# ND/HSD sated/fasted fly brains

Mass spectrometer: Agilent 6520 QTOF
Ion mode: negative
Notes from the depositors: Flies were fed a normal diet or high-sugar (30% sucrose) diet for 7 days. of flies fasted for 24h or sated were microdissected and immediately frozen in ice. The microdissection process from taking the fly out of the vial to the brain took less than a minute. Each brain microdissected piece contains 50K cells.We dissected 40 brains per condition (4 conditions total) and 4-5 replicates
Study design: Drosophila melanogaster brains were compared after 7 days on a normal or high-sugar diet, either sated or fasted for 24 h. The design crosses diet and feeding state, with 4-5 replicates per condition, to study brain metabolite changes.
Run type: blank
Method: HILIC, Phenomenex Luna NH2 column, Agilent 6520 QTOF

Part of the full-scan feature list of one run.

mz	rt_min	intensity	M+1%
982.996	10.30	9.6e3	15
691.976	10.30	3.0e3	-
1030.013	10.30	1.8e3	-
156.952	10.30	1.7e3	-
233.044	10.30	1.5e3	-
794.006	10.30	1.3e3	-
1000.930	10.59	1.4e3	-
247.045	10.72	1.8e3	-
234.925	10.74	1.5e3	-
310.899	10.75	1.7e3	-
234.921	10.77	1.5e3	-
247.047	10.85	1.6e3	-
156.951	10.87	2.1e3	-
98.952	10.87	1.7e3	-
336.899	10.87	1.3e3	-
134.972	10.89	1.4e3	-
292.891	10.90	2.3e3	-
143.107	10.95	1.5e3	-
1040.036	11.14	1.5e4	27
210.920	11.15	2.0e3	-
254.957	11.40	1.6e3	-
310.898	11.44	1.4e3	-
254.959	11.47	1.8e3	-
208.932	11.65	1.8e3	-
247.042	11.67	1.6e3	-
122.967	12.09	1.7e3	-
188.938	12.19	2.0e3	-
156.950	12.24	1.9e3	-
233.921	12.27	1.4e3	-
176.982	12.34	4.1e3	-
292.893	12.44	1.7e3	-
141.016	12.49	7.5e3	-
59.015	12.50	2.9e3	-
204.913	12.50	2.2e3	-
292.895	12.52	1.7e3	-
1040.035	12.59	1.3e4	23
254.959	12.59	1.9e3	-
691.976	12.59	1.5e3	-
174.955	12.62	2.0e3	-
1040.036	12.70	1.3e4	31
210.917	12.74	1.7e3	-
174.952	12.82	1.9e3	-
156.949	12.94	1.9e3	-
292.892	12.95	2.2e3	-
210.920	12.95	1.7e3	-
138.941	12.99	2.0e3	-
310.896	13.14	1.3e3	-
174.954	13.17	2.0e3	-
254.958	13.32	1.5e3	-
288.910	13.34	1.4e3	-
234.922	13.37	1.6e3	-
210.917	13.59	2.4e3	-
270.880	13.70	1.6e3	-
248.972	13.82	2.2e3	-
192.902	13.85	1.5e3	-
156.945	13.90	1.3e3	-
292.892	13.95	3.0e3	-
156.988	14.22	1.3e3	-
255.233	14.25	1.7e3	-
258.919	14.34	1.4e3	-
270.881	14.37	1.8e3	-
248.972	14.42	2.2e3	-
270.880	14.57	1.7e3	-
192.954	14.65	1.3e3	-
270.930	14.80	1.4e3	-
270.881	14.90	2.0e3	-
176.980	14.90	1.3e3	-
156.987	15.04	1.4e3	-
132.936	15.09	3.1e3	-
270.884	15.10	2.2e3	-
270.880	15.27	1.7e3	-
192.902	15.32	2.3e3	-
194.939	15.34	1.4e3	-
1040.039	15.37	1.4e4	28
982.999	15.37	4.1e3	-
173.957	15.40	3.5e3	-
210.922	15.49	3.1e3	-
114.926	15.50	1.6e3	-
210.922	15.57	2.8e3	-
156.946	15.65	1.8e3	-
287.911	15.67	1.5e3	-
138.939	15.67	1.5e3	-
1040.035	15.75	8.6e3	31
192.903	15.75	1.7e3	-
174.955	15.79	3.1e3	-
258.921	15.80	2.3e3	-
196.904	16.14	1.4e3	-
287.912	16.20	1.3e3	-
982.998	16.25	2.3e3	-
705.989	16.25	1.6e3	-
270.888	16.40	1.5e3	-
214.914	16.42	1.8e3	-
274.880	16.54	1.4e3	-
138.940	16.67	1.4e3	-
274.879	16.80	1.6e3	29
210.922	16.84	2.7e3	-
293.891	17.05	2.2e3	-
232.925	17.15	3.0e4	-
233.924	17.22	5.1e3	-
311.902	17.22	1.5e3	-
366.887	17.27	2.5e3	-
442.866	17.27	1.4e3	-
364.889	17.29	4.9e3	-
288.909	17.30	5.7e3	-
287.912	17.30	2.0e3	-
310.902	17.32	5.6e3	-
210.927	17.34	3.5e3	-
270.884	17.34	1.3e3	-
286.912	17.39	1.2e4	-
294.890	17.39	1.9e3	-
214.914	17.40	2.4e3	-
806.995	17.40	2.0e3	-
194.940	17.45	1.4e3	-
150.936	17.47	1.4e3	-
234.922	17.49	4.1e3	-
337.899	17.72	1.8e3	-
214.914	17.80	2.1e3	-
208.935	17.85	6.5e3	-
287.911	17.89	2.1e3	-
311.903	17.89	1.4e3	-
338.896	17.90	1.4e3	-
157.125	17.94	1.6e3	-
335.902	17.97	1.8e3	-
414.872	18.00	1.4e3	-
274.881	18.07	1.8e3	-
414.868	18.07	1.5e3	-
196.905	18.09	1.7e3	-
294.889	18.29	2.0e3	-
274.878	18.40	2.0e3	-
210.930	18.42	3.2e3	-
157.124	18.49	1.6e3	-
293.889	18.55	2.1e3	-
194.938	18.55	1.5e3	-
306.077	18.57	5.8e3	-
552.818	18.72	2.1e3	-
594.776	18.72	2.0e3	-
533.813	18.72	1.6e3	-
534.808	18.74	6.4e3	-
518.848	18.74	2.5e3	-
474.842	18.75	1.3e4	37
248.972	18.75	9.8e3	-
351.011	18.75	2.4e3	-
313.054	18.75	1.9e3	-
329.030	18.77	2.6e4	13
395.868	18.77	3.8e3	-
291.083	18.79	6.4e4	12
456.832	18.79	4.6e3	39
396.865	18.80	1.5e4	30
414.873	18.80	4.2e3	-
412.825	18.80	3.5e3	-
473.845	18.80	3.5e3	-
535.809	18.80	2.7e3	-
292.891	18.82	9.1e3	-
476.841	18.82	3.9e3	-
352.858	18.82	3.3e3	31
578.816	18.82	2.7e3	49
536.807	18.82	2.2e3	-
577.820	18.82	1.5e3	-
638.782	18.82	1.5e3	52
336.899	18.84	1.3e4	26
370.868	18.84	3.4e3	-
315.043	18.84	1.6e3	-
500.839	18.84	1.4e3	-
490.801	18.84	1.4e3	-
255.231	18.84	1.4e3	-
344.005	18.85	1.2e4	18
293.891	18.85	2.1e3	-
458.828	18.85	1.5e3	-
157.124	18.87	1.6e3	-
656.790	18.87	1.4e3	-
174.043	18.89	2.2e3	-
257.925	18.89	1.5e3	-
612.786	18.89	1.4e3	55
194.906	18.94	1.9e3	-
335.902	18.97	3.4e3	-
440.873	19.00	1.9e3	-
430.835	19.02	2.1e3	30
137.028	19.04	2.0e3	-
133.015	19.05	2.4e3	-
196.906	19.10	1.4e3	-
272.884	19.14	1.3e3	-
265.042	19.15	3.8e3	-
347.003	19.17	2.0e3	-
259.023	19.17	1.9e3	-
287.914	19.17	1.5e3	-
214.915	19.20	1.8e3	-
318.888	19.20	1.3e3	-
312.904	19.22	2.2e3	-
1040.039	19.25	1.2e4	27
1000.920	19.25	1.3e3	-
252.916	19.27	4.9e3	-
426.881	19.27	3.5e3	23
330.897	19.27	2.3e3	-
408.869	19.27	1.7e3	-
96.962	19.27	1.5e3	-
348.904	19.29	5.1e3	20
155.947	19.29	3.1e3	-
338.897	19.29	2.5e3	-
274.882	19.30	2.4e3	-
194.905	19.32	2.0e3	-
258.921	19.34	6.1e3	-
366.926	19.35	4.6e3	19
444.903	19.35	2.6e3	32
288.949	19.37	7.0e3	-
444.906	19.37	2.4e3	-
287.952	19.39	1.9e3	-
198.955	19.39	1.8e3	-
210.926	19.45	2.2e3	-
352.859	19.45	2.2e3	-
312.899	19.47	1.8e3	20
194.939	19.50	2.1e3	-
338.895	19.50	2.0e3	-
346.055	19.57	2.2e3	-
157.124	19.62	2.2e3	-
112.937	19.62	2.2e3	-
248.973	19.69	1.7e3	-
187.001	19.79	5.4e3	11
353.027	19.79	2.1e3	20
77.041	19.80	2.3e4	7
291.083	19.80	3.4e3	15
202.975	19.80	2.9e3	-
121.030	19.82	3.6e5	8
165.020	19.82	3.1e5	9
174.951	19.84	9.6e3	-
112.940	19.87	1.6e3	-
143.012	19.89	1.5e3	-
186.999	20.00	2.4e3	-
252.924	20.00	2.0e3	-
386.033	20.07	4.6e3	13
194.938	20.07	2.6e3	-
248.973	20.07	1.5e3	-
210.913	20.09	1.8e3	-
330.902	20.09	1.7e3	-
312.894	20.10	3.7e3	16
390.866	20.12	1.5e3	-
372.860	20.15	1.7e3	-
414.874	20.29	1.3e3	-
273.883	20.34	3.2e3	-
274.882	20.34	2.8e3	-
195.907	20.34	2.4e3	-
272.883	20.35	1.4e4	-
116.928	20.35	3.0e3	-
176.896	20.35	2.6e3	-
194.908	20.37	1.4e4	-
350.860	20.37	4.6e3	28
428.838	20.37	2.2e3	36
1041.042	20.40	2.2e3	-
192.904	20.45	2.2e3	-
270.882	20.45	2.0e3	-
150.935	20.45	1.5e3	-
176.927	20.45	1.5e3	-
214.918	20.45	1.3e3	-
259.921	20.57	1.5e3	-
248.974	20.60	1.3e3	-
138.939	20.64	1.4e3	-
372.858	20.67	1.4e3	-
255.233	20.74	1.3e3	-
194.906	20.77	2.5e3	-
270.882	20.92	2.1e3	-
312.898	20.97	2.0e3	-
982.995	21.07	2.1e3	21
194.926	21.19	2.6e3	-
192.902	21.19	2.2e3	-
293.891	21.24	1.9e3	-
194.932	21.29	3.0e3	-
275.017	21.39	1.5e3	-
518.849	21.42	1.7e3	-
210.919	21.49	2.9e3	13
1041.037	21.50	2.3e3	-
880.022	21.50	2.2e3	25
956.973	21.50	1.4e3	-
194.931	21.57	2.6e3	21
150.937	21.57	1.4e3	-
116.025	21.65	2.1e3	-
191.019	21.67	6.4e3	-
377.993	21.67	2.0e3	-
378.990	21.69	6.6e3	-
372.968	21.69	2.7e3	28
301.013	21.69	2.3e3	-
456.966	21.69	2.1e3	-
197.039	21.70	1.3e4	-
372.971	21.70	2.8e3	27
157.123	21.72	1.9e3	-
310.902	21.75	4.9e3	-
138.938	21.82	1.5e3	-
194.935	21.84	3.3e3	-
311.903	21.89	1.4e3	-
186.975	22.02	1.4e3	-
270.883	22.09	2.3e3	-
517.850	22.09	1.4e3	-
294.888	22.12	3.2e3	-
272.883	22.19	1.7e3	-
343.994	22.20	1.5e3	-
138.937	22.24	1.9e3	-
255.233	22.24	1.3e3	-
214.914	22.30	2.2e3	19
196.909	22.30	1.5e3	-
210.921	22.32	3.6e3	-
270.881	22.32	2.8e3	-
254.905	22.32	1.4e3	-
157.123	22.35	1.7e3	-
194.936	22.44	4.2e3	-
260.919	22.44	1.5e3	-
234.919	22.45	4.8e3	-
176.931	22.45	1.9e3	-
500.839	22.47	2.1e3	-
138.940	22.47	1.5e3	-
330.902	22.50	1.4e3	-
490.801	22.52	1.6e3	-
116.963	22.57	2.9e3	-
354.855	22.59	1.4e3	-
311.904	22.60	1.4e3	-
194.937	22.62	3.7e3	-
330.906	22.64	1.3e3	-
186.975	22.70	1.4e3	-
114.926	22.74	1.5e3	-
343.996	22.75	2.2e3	-
138.937	22.75	1.9e3	-
150.937	22.77	1.6e3	-
364.889	22.77	1.5e3	-
132.936	22.80	3.0e3	-
254.907	22.80	1.4e3	-
210.920	22.82	4.3e3	-
415.874	22.84	1.6e3	-
288.910	22.87	2.6e3	-
270.881	22.92	3.2e3	-
274.883	22.92	2.8e3	-
371.868	22.92	1.4e3	-
413.873	22.92	1.3e3	-
1041.043	23.00	2.1e3	-
415.877	23.02	1.4e3	-
186.973	23.28	1.5e3	-
194.937	23.32	3.6e3	-
196.904	23.32	1.6e3	-
272.882	23.32	1.5e3	-
415.873	23.40	1.6e3	-
430.835	23.43	2.1e3	31
374.855	23.62	1.3e3	-
196.905	23.65	1.6e3	-
254.907	23.70	1.6e3	-
186.974	23.72	1.4e3	-
138.937	23.73	1.5e3	-
330.907	23.75	1.3e3	-
176.930	23.78	1.4e3	-
596.815	23.83	1.3e3	-
354.856	23.87	1.5e3	-
413.876	23.92	1.4e3	-
288.911	23.93	1.9e3	-
657.792	23.97	1.3e3	-
138.938	23.98	1.4e3	-
196.905	24.02	1.5e3	-
176.932	24.12	1.5e3	-
312.900	24.17	3.4e3	-
413.857	24.20	1.5e3	-
358.880	24.25	1.7e3	-
155.061	24.25	1.5e3	-
380.905	24.27	1.7e3	-
413.858	24.38	1.4e3	-
176.930	24.47	1.5e3	-
330.907	24.48	1.4e3	-
259.921	24.52	2.7e3	-
260.920	24.52	1.7e3	-
166.024	24.57	2.1e3	-
413.822	24.58	1.5e3	-
254.904	24.60	1.4e3	-
196.904	24.65	1.4e3	-
288.909	24.67	1.9e3	-
416.872	24.68	1.5e3	-
176.930	24.78	1.3e3	-
413.823	24.83	1.6e3	-
272.884	24.83	1.5e3	-
196.906	24.85	1.4e3	-
212.914	24.87	1.6e3	-
439.875	24.88	2.1e3	-
415.874	24.92	1.9e3	-
311.903	24.95	1.7e3	-
413.875	24.97	1.5e3	-
311.903	24.98	1.7e3	-
656.792	25.00	2.6e3	51
196.906	25.07	1.4e3	-
416.868	25.07	1.4e3	-
358.881	25.08	1.4e3	-
272.882	25.12	1.4e3	-
176.935	25.17	1.4e3	-
415.874	25.25	1.7e3	-
374.853	25.27	1.4e3	-
655.792	25.30	1.3e3	-
413.861	25.32	1.7e3	-
186.975	25.33	1.5e3	-
311.901	25.35	1.7e3	-
490.802	25.37	1.7e3	-
330.906	25.40	1.5e3	-
560.805	25.40	1.3e3	-
210.919	25.43	4.2e3	-
196.903	25.43	1.3e3	-
150.937	25.47	1.5e3	-
956.973	25.50	1.3e3	-
520.847	25.52	1.7e3	-
358.879	25.53	1.3e3	-
138.935	25.63	1.5e3	-
